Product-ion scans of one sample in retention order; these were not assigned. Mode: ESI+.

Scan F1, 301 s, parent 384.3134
183.0322 63
196.1371 78
224.2389 79
258.9398 89
275.0545 67
308.8970 90
309.8065 63
318.9010 65
321.9236 60
328.8876 100
334.9061 59
336.9001 63
351.8850 84
371.2086 63

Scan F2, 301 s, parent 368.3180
148.0143 91
188.9397 84
197.0071 62
215.8805 96
222.9214 95
270.9335 62
293.8677 71
309.9081 77
335.8605 61
339.4201 100
346.8884 68
349.8359 89
352.3105 79
353.3192 73

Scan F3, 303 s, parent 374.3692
184.8396 32
234.9004 30
248.9501 29
271.8971 38
279.8885 45
303.1667 34
312.2903 40
312.3251 100
313.3350 42
314.3288 34
338.9186 36
354.8825 36
354.9176 32
354.9514 34

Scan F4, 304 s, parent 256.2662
102.0886 26
107.0804 29
177.9027 26
186.9235 30
187.0041 26
194.9166 32
196.9406 26
200.1973 26
202.2159 73
202.9364 25
236.9493 47
240.2924 28
253.9621 29
256.2640 100

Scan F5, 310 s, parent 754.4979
340.2815 100
341.2847 25
437.1895 20
438.2003 6

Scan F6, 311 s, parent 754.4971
179.0553 7
212.1908 7
267.1685 6
306.3502 7
308.0933 7
340.2302 6
340.2820 100
341.2863 25
355.1420 8
437.1914 23
438.1916 10
518.2474 9
634.2349 6
685.3919 6

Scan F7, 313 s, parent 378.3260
119.0888 8
132.1009 13
133.1118 8
184.0750 7
210.1322 12
211.0018 7
214.2326 9
237.8665 8
256.2838 7
286.2733 100
287.2789 21
291.9003 7
298.8634 7
313.2082 7

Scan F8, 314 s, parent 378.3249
88.0742 28
162.0879 28
176.0476 27
230.8968 26
236.1488 30
242.2458 100
243.2486 52
243.9015 27
254.2534 44
295.1957 26
315.8787 32
332.8893 33
336.3712 28
376.3887 26

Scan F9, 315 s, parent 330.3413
106.0879 66
134.0958 52
144.8997 87
155.9061 54
179.0688 53
186.9358 54
214.9348 52
251.8961 51
267.9136 56
268.2961 67
290.8988 52
311.3139 49
313.3269 100
315.3380 58

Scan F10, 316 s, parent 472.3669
177.0042 46
177.1285 64
188.0551 57
212.9160 77
222.1353 75
278.7682 62
287.2130 54
303.9463 82
372.8547 100
375.1741 46
384.8633 52
408.3455 66
419.8601 80
448.8351 44

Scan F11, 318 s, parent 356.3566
152.9524 37
161.0436 40
181.9949 32
192.0802 36
230.9389 34
239.9600 39
240.2281 34
242.9144 41
248.9391 35
289.9292 41
338.3454 61
352.2357 35
354.3356 100
356.3538 52

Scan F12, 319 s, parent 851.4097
259.1606 23
278.8975 32
289.8513 22
437.1906 100
437.2552 27
438.1927 56
439.1935 28
452.3052 21
579.3414 29
593.5840 19
674.0413 38
682.8015 19
736.7289 29
811.3895 20

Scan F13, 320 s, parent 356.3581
180.2284 69
212.9100 69
214.9202 65
224.9006 71
260.9215 75
261.9087 79
270.9224 71
274.2799 100
283.9287 68
302.2114 65
308.9145 74
314.9600 82
319.3558 88
338.3463 68

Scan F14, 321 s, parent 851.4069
235.2965 7
239.1410 9
415.1940 6
428.9065 6
437.1913 100
438.1927 36
439.1863 12
454.5369 7
517.1704 6
524.8382 7
638.2534 8
738.6896 6
807.9970 7
834.0774 6

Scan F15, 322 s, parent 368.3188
109.1016 69
131.0862 71
135.0819 69
143.1118 69
239.2362 71
240.9281 86
246.8920 63
248.2972 66
263.1717 100
265.8663 95
273.8613 100
297.0742 92
319.9065 78
324.9242 85

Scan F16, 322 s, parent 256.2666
107.0834 66
112.9556 39
156.0399 49
157.9939 41
169.0483 100
178.0612 43
182.9405 43
198.9163 51
216.9409 40
221.9194 43
234.9383 56
240.2648 46
247.9119 40
252.9596 58

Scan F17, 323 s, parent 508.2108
214.1973 34
260.0254 61
278.0442 37
290.8983 32
296.0467 41
343.8754 35
368.8896 51
371.7947 36
382.8518 49
431.8358 36
438.2451 39
472.2702 36
490.1986 45
508.2071 100

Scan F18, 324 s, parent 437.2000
104.1119 29
137.0902 27
177.0410 31
196.8145 25
196.9065 30
210.0753 28
268.2588 24
303.1183 100
314.8540 25
316.0586 24
324.2872 71
355.0558 23
394.8455 28
404.1678 26

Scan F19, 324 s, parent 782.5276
228.9513 13
362.6705 9
364.6922 8
367.1233 8
368.3123 100
368.3591 7
369.3130 9
437.2011 27
484.8405 8
576.7495 8
606.2009 9
626.7836 9
637.7311 7
733.0516 7

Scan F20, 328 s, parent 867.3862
131.0635 8
283.1752 7
438.2147 7
451.0156 11
453.1672 100
454.1687 46
455.1740 12
456.1614 8
463.9351 7
526.1968 8
534.1287 10
660.7125 8
694.0890 9
780.0278 7

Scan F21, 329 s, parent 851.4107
437.1920 100
438.1952 36
439.1968 11

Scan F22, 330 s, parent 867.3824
175.1009 10
384.3123 10
436.7388 10
437.2063 9
443.2053 9
452.0379 9
453.1637 100
454.1714 29
454.2198 8
456.1873 10
606.3273 8
645.4279 12
744.6686 16
826.6369 8

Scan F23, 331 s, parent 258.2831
107.0823 51
118.9259 35
128.9793 32
135.0785 36
136.0836 32
136.9318 32
155.0057 28
162.1028 27
176.1344 27
198.9243 89
216.9454 34
217.9426 38
221.9216 27
234.9426 100

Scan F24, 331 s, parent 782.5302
139.0767 18
249.0595 19
368.3108 100
369.3177 35
437.1921 35
439.2115 18
475.2879 28
498.8182 16
499.1603 17
559.8417 16
586.7708 16
632.2678 21
709.4530 16
739.1058 18

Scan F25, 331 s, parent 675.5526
116.0824 49
177.1600 46
233.1687 38
258.2763 73
259.2901 40
434.4480 41
437.1932 56
502.4988 51
504.5001 42
520.5120 74
520.5648 40
521.5102 100
537.2499 37
582.9467 41

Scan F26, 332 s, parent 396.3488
136.9295 60
196.1063 78
217.0772 65
226.2446 59
235.1256 52
275.8663 57
308.9073 58
336.3196 100
338.3461 76
340.9129 54
348.8654 61
355.8769 57
356.3536 61
359.8690 53

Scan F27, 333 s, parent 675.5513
104.1100 28
258.2781 70
263.1303 21
384.8985 30
408.3456 20
437.2001 70
437.3014 30
438.8375 31
458.8092 23
503.4998 24
520.5106 100
521.5128 21
530.8480 21
592.7224 23

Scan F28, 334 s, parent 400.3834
109.0997 72
119.0866 66
132.0994 77
153.0532 72
210.9035 70
229.2343 65
270.9106 64
280.3010 72
330.8889 69
336.3222 100
338.3381 93
339.3374 65
357.8535 65
380.3513 73

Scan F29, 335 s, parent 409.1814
160.1263 42
177.0570 51
248.9437 44
272.1430 51
318.8726 48
332.8637 51
336.2215 43
336.8527 54
338.9550 44
355.1872 42
359.2509 39
370.8775 45
390.0977 45
409.1764 100

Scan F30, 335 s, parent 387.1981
146.1124 17
149.0202 17
174.9855 16
175.0147 43
184.9856 17
231.0695 19
246.0244 16
248.9499 18
266.2799 21
284.2937 64
290.8953 16
328.3202 100
329.3170 24
331.1294 24

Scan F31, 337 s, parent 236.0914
84.9863 56
102.1245 61
108.0862 46
140.0307 56
143.9483 49
163.9517 60
178.0561 57
183.0671 56
198.0050 47
198.9311 50
200.9235 50
217.0478 49
218.9304 100
219.1755 51

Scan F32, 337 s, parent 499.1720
67.9936 59
102.0843 53
119.0873 77
143.0025 52
185.0112 79
204.0907 54
228.2296 68
233.0456 88
265.7304 55
300.0369 51
332.8999 54
335.8677 61
438.2095 100
473.1788 62

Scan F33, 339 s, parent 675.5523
156.0398 31
157.0452 29
184.0693 31
258.2781 37
280.2752 32
345.2080 27
424.2312 31
437.1945 83
471.1684 28
492.8741 28
502.5048 65
520.5108 100
521.5101 53
655.4311 31

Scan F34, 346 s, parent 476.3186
104.1061 84
114.0999 32
120.9669 34
132.9601 34
146.9754 41
153.1265 36
223.0667 38
245.0516 36
332.7834 34
333.1717 34
360.4200 32
372.3442 100
417.0804 33
417.2327 84

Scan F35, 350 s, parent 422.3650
123.0454 37
182.0569 30
198.1339 29
200.0367 30
202.0078 32
250.1629 30
252.2705 40
259.7343 35
357.3482 38
358.3493 30
378.8663 36
405.1686 34
418.3741 33
422.3600 100

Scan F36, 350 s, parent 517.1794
53.9045 17
104.1044 19
125.9995 14
139.8427 18
184.0718 31
194.0869 18
249.0380 16
266.8212 20
300.9509 15
358.2077 16
360.8400 17
397.0425 16
461.1256 14
517.1718 100

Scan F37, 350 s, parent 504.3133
104.1095 51
130.9954 22
146.9830 57
184.0672 24
208.0051 31
218.1104 22
256.2664 25
256.2935 27
299.2561 27
359.8848 22
400.3786 30
438.2021 30
445.2316 100
450.3282 27

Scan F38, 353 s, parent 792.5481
180.1803 11
184.0655 12
187.0825 11
336.9439 15
378.3357 26
379.3345 10
437.1914 100
438.1850 20
440.7809 10
454.3252 12
496.4405 10
516.7908 10
610.2086 10
650.7509 10

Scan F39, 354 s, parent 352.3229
100.0749 54
102.0905 44
106.0879 100
154.9404 44
167.0840 56
176.9355 47
222.9099 54
226.9728 45
276.9450 49
293.0913 50
294.9091 46
295.1892 44
336.3206 65
352.3208 66

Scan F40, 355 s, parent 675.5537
104.1080 19
156.0464 15
228.2181 12
264.2708 24
269.0745 14
396.3438 15
494.3564 14
502.5015 20
503.5033 13
520.5090 100
521.5118 37
532.5777 12
549.7896 12
569.7554 13

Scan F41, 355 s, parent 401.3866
127.0130 7
136.9392 7
150.1126 8
189.0823 7
254.9868 8
291.1843 9
313.1595 7
337.3287 9
338.3391 100
339.3430 33
344.8362 7
358.2721 7
382.3640 12
401.3844 20

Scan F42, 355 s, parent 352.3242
88.0780 43
104.0675 40
170.0019 49
174.8728 43
182.1322 41
182.9949 46
187.9545 62
197.0689 41
256.2238 53
264.8725 43
272.8888 49
292.2952 46
308.2897 42
336.3279 100

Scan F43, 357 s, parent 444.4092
149.1295 39
181.0330 38
194.1436 43
247.1737 36
249.9866 38
251.1357 38
288.8838 45
338.2815 32
362.8677 35
382.3627 85
383.3740 40
441.3848 50
442.3797 52
444.4057 100

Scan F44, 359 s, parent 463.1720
144.0272 37
155.1125 37
231.1357 39
308.3034 36
325.2722 68
351.0420 84
352.3198 100
356.3536 86
362.8794 36
391.6867 46
400.3839 46
407.1032 98
460.4041 39
461.3637 37

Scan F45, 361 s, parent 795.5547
132.9903 21
184.0731 28
334.9174 17
378.3373 17
379.3379 18
383.2342 20
396.3473 33
422.1662 20
437.1809 38
439.1877 20
504.3874 20
587.8516 17
652.3560 20
795.5472 100

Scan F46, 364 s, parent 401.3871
102.0917 19
239.9385 9
246.2116 9
283.2674 15
296.2949 14
319.2279 10
336.3222 17
337.3230 13
338.3396 100
339.3419 37
382.3658 19
383.3725 11
398.3546 10
399.3627 12

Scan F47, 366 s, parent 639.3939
279.1667 21
330.2200 18
331.1877 100
331.2233 18
333.1904 17
341.2512 18
353.3155 16
371.1666 17
378.3295 18
437.1790 18
438.2250 17
465.3633 18
478.2415 19
490.2689 16

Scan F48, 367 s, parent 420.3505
97.9631 10
132.1037 19
135.0764 10
179.1487 10
184.0535 10
244.9462 9
258.2650 13
312.3242 40
313.3236 12
356.3470 100
357.3539 21
358.3570 13
418.3867 71
420.3475 15

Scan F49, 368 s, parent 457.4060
95.0847 24
112.0717 24
116.0712 100
158.0809 88
186.0040 24
240.2496 25
303.8524 25
308.1458 29
322.9020 31
354.8422 24
380.3177 56
380.3810 25
398.3249 55
399.3260 29

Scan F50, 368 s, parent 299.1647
95.0828 39
95.8913 38
104.1098 44
104.1342 50
119.9933 47
134.9492 40
162.9498 100
184.0695 61
185.0801 39
198.9642 61
212.9244 45
230.9993 38
257.0165 43
297.1945 38

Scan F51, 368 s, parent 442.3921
182.0539 17
249.9204 18
252.9196 18
294.9084 23
321.2743 18
338.3396 26
346.4179 23
348.3530 18
380.3610 30
381.3545 20
382.3658 87
383.3680 29
440.3698 100
440.4233 18

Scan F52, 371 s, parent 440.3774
126.0329 7
167.0555 7
182.0574 16
194.1394 7
233.0353 7
275.1568 7
313.2775 14
336.3309 10
338.3369 8
380.3539 27
382.3691 10
384.2975 8
396.8718 8
440.3714 100

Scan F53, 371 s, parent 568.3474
82.8673 21
104.1059 22
146.9804 21
156.1022 21
177.0040 23
184.0706 100
184.1052 21
289.0359 23
371.3773 25
386.2808 21
470.1207 21
506.2199 20
509.2621 29
565.1631 19

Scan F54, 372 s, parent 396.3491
135.0877 20
136.9335 18
177.1044 20
197.1520 19
303.1833 22
312.9051 21
313.2500 23
318.3077 19
336.3268 67
337.3330 22
338.3385 100
346.0845 20
369.6884 18
393.2185 20

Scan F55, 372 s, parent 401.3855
121.1113 11
129.1012 7
150.1146 10
151.1128 7
337.3379 7
338.3409 100
338.3856 9
339.3419 14
340.3430 8
382.3692 17
382.4705 7
384.3906 8
394.2249 7
401.3807 18

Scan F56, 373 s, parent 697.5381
172.0718 19
327.1185 23
353.3221 20
365.1212 22
527.4977 20
542.4932 31
544.5095 45
545.5287 20
571.2499 18
624.4896 22
640.4673 100
641.4701 20
646.2523 22
695.4570 19

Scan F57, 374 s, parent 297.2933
104.1053 97
112.9915 52
113.0571 34
128.0976 34
136.9319 83
146.9176 34
152.9547 35
154.9388 42
160.0883 37
162.9440 100
180.9572 67
184.0730 55
192.9556 37
198.9664 75

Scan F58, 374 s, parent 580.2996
104.1082 100
120.0564 28
286.0286 29
296.0604 26
313.2642 27
319.0569 27
330.8813 26
359.1638 27
368.8439 25
396.3446 28
461.2827 26
478.2563 54
479.2645 26
497.7614 28

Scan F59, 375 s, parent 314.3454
79.0540 27
130.9991 29
136.9256 64
154.9399 28
172.9499 38
184.0748 70
185.0073 30
221.1551 32
240.2651 49
255.9433 30
258.2809 100
276.9083 32
294.9202 42
312.3275 28

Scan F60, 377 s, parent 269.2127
110.0260 70
118.9235 69
134.9470 81
136.9288 89
157.0951 75
166.0593 100
177.9949 64
198.9350 75
212.9823 70
214.9840 67
216.9834 66
218.0893 69
230.9900 64
254.2433 75

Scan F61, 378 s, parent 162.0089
69.8926 24
103.0571 34
104.0103 100
118.0533 52
119.0625 48
122.0213 37
145.0430 37
145.0790 47

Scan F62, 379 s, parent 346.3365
104.1037 6
118.0865 19
122.0786 17
139.0169 9
168.1755 8
196.2038 7
289.2928 7
298.3102 100
298.3545 8
299.3109 32
300.1126 7
311.3100 8
344.3493 8
346.3319 16

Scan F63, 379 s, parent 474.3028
104.1061 35
119.0843 31
121.0589 31
144.0170 100
145.0193 30
162.0294 34
169.0381 42
178.0666 30
196.0896 32
258.8884 31
341.1480 36
376.8900 33
405.1585 50
457.2855 30

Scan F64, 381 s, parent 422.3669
51.9225 59
159.0833 59
162.0066 64
211.0276 59
213.1304 61
240.0984 69
240.9128 59
256.2580 63
360.8545 63
378.4012 77
395.9091 60
403.3762 65
410.8446 71
420.2723 100

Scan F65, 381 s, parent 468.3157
109.1017 21
210.0954 14
212.0690 13
294.1095 19
296.2972 13
300.2951 13
313.2722 79
313.3126 15
325.2758 13
327.2888 40
332.2105 12
354.1642 13
448.3205 16
466.3837 100

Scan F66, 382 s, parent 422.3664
107.0896 14
177.0911 13
184.0734 24
230.1292 12
233.1472 16
258.1015 13
283.1448 15
297.0672 13
348.1893 13
374.3493 14
381.8366 17
398.8826 14
419.3807 12
422.3615 100

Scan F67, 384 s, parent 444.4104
105.0780 6
208.0505 6
216.1784 6
231.2743 7
265.1598 6
338.3421 100
339.3445 33
339.3770 8
340.3573 9
382.0428 7
382.3646 33
383.3677 23
384.4257 7
426.3839 12

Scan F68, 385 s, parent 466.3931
168.0750 95
184.0723 70
196.0752 100
220.9746 61
292.2952 88
296.2861 62
327.2878 78
357.8573 70
384.1621 60
400.8480 66
400.8838 65
424.2197 71
463.3163 68
464.3070 91

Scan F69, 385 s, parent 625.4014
285.0327 31
293.2815 27
295.1750 28
341.3066 25
342.3285 28
352.3179 29
367.3141 28
445.2184 28
473.6766 25
489.7493 27
493.8293 36
606.3089 28
623.3201 26
625.3928 100

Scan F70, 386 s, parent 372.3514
118.0882 15
122.0808 7
283.2559 6
294.2567 6
310.3123 7
310.9175 6
312.3245 10
324.3245 100
325.2870 5
325.3275 9
352.3741 6
354.3334 15
355.3318 6
372.3479 13

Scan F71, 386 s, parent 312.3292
102.1005 15
110.9775 15
117.0272 25
118.9131 16
149.0081 18
176.9512 16
184.0758 23
208.9096 19
219.9028 19
224.9992 16
227.0924 15
255.0849 23
294.3155 31
312.3266 100

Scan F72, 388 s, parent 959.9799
104.1092 100
314.1100 31
384.3054 34
471.7654 32
504.3373 38
532.3381 32
644.9243 36
664.2508 33
697.5211 50
772.2380 41
808.5597 37
832.1895 35
890.4662 41
925.5679 32

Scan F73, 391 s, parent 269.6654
48.9607 41
104.1018 56
123.0807 43
163.1125 56
163.9212 63
172.9630 57
180.9555 51
202.9728 48
208.0067 61
219.0895 65
230.1056 39
240.9316 80
244.2618 100
255.2501 52

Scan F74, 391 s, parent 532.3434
146.9821 68
164.0129 15
184.0712 26
196.0703 15
256.2623 100
257.2682 39
321.6633 16
327.2806 32
366.2058 16
464.2227 18
471.2842 17
473.2602 74
474.2725 26
475.2619 20

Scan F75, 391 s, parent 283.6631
104.1038 54
136.9343 72
149.0309 63
151.0349 70
167.0376 56
181.0250 52
184.0716 100
185.0749 60
213.9533 63
226.9186 49
234.9460 76
235.1107 56
237.9831 52
250.9278 51

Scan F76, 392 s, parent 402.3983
142.0527 13
161.9688 13
184.0723 13
193.0960 13
219.2484 13
283.2670 13
300.1507 15
314.3496 13
338.3383 22
340.3555 100
341.3556 45
379.6832 14
400.3760 30
402.3927 61

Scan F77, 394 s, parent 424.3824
147.1203 32
149.0905 34
192.9578 37
220.9095 43
233.2296 41
239.8983 33
279.0536 41
356.8571 34
366.1750 32
367.1996 36
376.3186 60
387.0941 42
418.1945 40
424.3764 100

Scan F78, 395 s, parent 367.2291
119.0843 75
121.1004 68
147.0140 69
161.1344 74
175.1380 88
183.0347 71
184.0695 100
223.1499 80
250.0147 77
264.2635 69
273.9240 97
294.3109 74
295.0928 75
325.3189 85

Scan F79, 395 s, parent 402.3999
109.0768 10
133.1001 11
243.0879 11
245.0933 11
254.8209 10
270.2822 16
286.2628 10
338.3434 28
340.3544 100
340.4189 11
341.3577 17
371.6952 14
384.3774 15
400.4336 12

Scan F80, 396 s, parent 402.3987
110.0992 19
207.0938 17
256.2606 24
281.1242 18
283.2691 28
292.8935 20
315.3450 22
338.3380 21
339.1198 18
340.3557 100
340.3994 21
341.3577 44
384.3795 27
386.3864 20

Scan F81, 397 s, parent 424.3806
129.1286 80
161.1346 80
169.0072 81
172.9577 62
247.1019 100
248.1003 72
256.2711 83
355.8586 69
365.2396 70
366.8645 62
367.8519 72
377.1723 98
377.9104 78
401.4218 62

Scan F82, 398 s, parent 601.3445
79.8820 16
138.0538 15
200.1969 14
207.1396 13
261.0383 18
267.2599 19
268.2727 14
283.2559 13
290.2275 14
301.1408 30
302.1501 21
341.3042 100
342.3056 36
599.2773 14

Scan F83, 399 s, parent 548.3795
104.1064 44
121.0655 22
158.0391 20
184.0724 100
185.0756 30
244.2249 20
256.2655 32
258.1149 26
342.2144 18
365.3191 20
367.3216 38
487.2818 20
524.2510 18
528.5451 18

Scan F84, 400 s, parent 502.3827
90.9759 27
105.0700 25
159.0784 31
184.0748 27
200.1985 100
201.2044 50
300.8817 27
341.3073 39
366.3008 27
381.2972 29
390.8523 25
461.2677 31
462.2760 27
500.3865 38

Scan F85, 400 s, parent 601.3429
148.9595 17
149.1902 17
320.7008 17
320.9965 15
341.3015 100
342.3053 18
342.3617 17
343.3008 17
422.2802 15
436.2453 19
449.2480 15
505.3701 16
518.3656 16
546.3428 15

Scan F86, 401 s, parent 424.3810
161.0614 45
164.1072 40
184.0697 76
226.0176 35
235.0557 43
307.0402 36
312.8669 39
315.1899 38
321.2496 43
348.8880 40
358.8439 43
388.3163 41
419.1740 42
424.3747 100

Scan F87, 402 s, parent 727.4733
302.1461 38
339.2960 31
371.1623 32
422.2061 40
449.2306 33
454.2570 35
523.3354 36
531.3054 39
574.5170 93
575.5131 31
587.1754 40
591.7000 54
725.3225 32
727.4701 100

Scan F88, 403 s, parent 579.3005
124.9992 9
135.0623 13
145.0383 9
155.0081 11
177.1123 11
246.0770 11
274.9056 9
301.1416 100
302.0312 9
302.1432 25
306.9804 10
366.3725 13
429.3264 9
430.2129 9

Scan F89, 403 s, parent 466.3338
145.1054 37
150.1292 40
195.1742 34
255.8791 38
265.7592 38
292.3017 45
294.3125 100
301.1469 43
302.1452 43
317.8465 43
330.8450 41
383.1466 35
401.1620 49
464.3034 93

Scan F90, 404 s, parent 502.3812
120.9647 24
196.0811 20
200.1984 100
200.2323 20
200.2368 28
256.2611 22
263.2329 25
292.1955 21
300.8915 21
341.2937 32
353.3111 22
366.9705 26
461.2646 22
476.2984 21

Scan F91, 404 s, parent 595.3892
181.0595 19
247.0045 17
249.1912 22
269.3085 16
295.1370 17
399.1726 17
406.7545 19
411.8891 16
466.1952 16
478.2494 15
480.8889 19
484.3802 19
593.4136 19
595.3805 100

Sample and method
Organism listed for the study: Bryozoan and Tunicates
MS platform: maXis
Preparation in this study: Invertebrate extracts analysed by UPLC-MS/MS on a maXis instrument.
Study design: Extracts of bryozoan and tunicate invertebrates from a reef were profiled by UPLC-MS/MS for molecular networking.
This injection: method: UPLC-MS/MS, maXis; material: invertebrate extract (bryozoan or tunicate)
Dataset: Moorea Reef Invertebrate Interactions UPLC MS/MS
